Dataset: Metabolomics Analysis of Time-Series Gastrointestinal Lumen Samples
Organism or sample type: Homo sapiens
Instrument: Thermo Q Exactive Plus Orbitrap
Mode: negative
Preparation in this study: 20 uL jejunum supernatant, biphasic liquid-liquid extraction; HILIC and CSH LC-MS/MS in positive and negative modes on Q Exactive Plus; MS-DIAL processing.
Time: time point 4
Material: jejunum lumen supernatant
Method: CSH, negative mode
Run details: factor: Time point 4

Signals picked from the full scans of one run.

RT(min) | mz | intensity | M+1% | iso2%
0.40 | 277.0720 | 2.1e5 | - | -
0.40 | 325.1824 | 2.0e5 | - | -
0.40 | 195.0858 | 2.0e5 | - | -
0.40 | 279.0877 | 1.9e5 | - | -
0.40 | 125.0226 | 1.8e5 | - | -
0.40 | 293.0865 | 1.8e5 | - | -
0.40 | 241.0915 | 1.8e5 | - | -
0.40 | 206.0702 | 9.1e4 | - | -
0.40 | 271.0808 | 6.8e4 | - | -
0.40 | 445.2059 | 6.7e4 | - | -
0.41 | 165.0401 | 5.3e5 | - | -
0.41 | 129.0175 | 4.7e5 | - | -
0.41 | 311.0758 | 4.2e5 | - | -
0.41 | 346.1489 | 3.4e5 | - | -
0.41 | 253.0549 | 3.4e5 | - | -
0.41 | 365.0872 | 2.7e5 | - | -
0.41 | 204.0544 | 2.2e5 | - | -
0.41 | 352.1019 | 2.1e5 | - | -
0.41 | 377.2707 | 2.1e5 | - | -
0.41 | 203.0810 | 1.9e5 | - | -
0.41 | 117.0175 | 1.4e5 | - | -
0.41 | 233.0654 | 1.3e5 | - | -
0.41 | 173.0437 | 6.5e4 | - | -
0.41 | 153.0160 | 6.4e4 | - | -
0.42 | 309.0601 | 5.5e5 | - | -
0.42 | 135.0280 | 3.7e5 | - | -
0.42 | 183.0049 | 2.9e5 | - | -
0.42 | 337.0548 | 2.8e5 | - | -
0.42 | 213.0155 | 2.7e5 | - | -
0.42 | 157.0852 | 2.3e5 | - | -
0.42 | 347.0522 | 2.0e5 | - | -
0.42 | 228.9916 | 2.0e5 | - | -
0.42 | 307.0813 | 1.9e5 | - | -
0.42 | 202.9857 | 1.6e5 | - | -
0.42 | 234.9740 | 1.4e5 | - | -
0.42 | 400.0502 | 1.3e5 | - | -
0.42 | 191.0179 | 1.1e5 | - | -
0.42 | 497.1076 | 6.9e4 | - | -
0.42 | 421.1615 | 6.7e4 | - | -
0.42 | 307.0441 | 6.0e4 | - | -
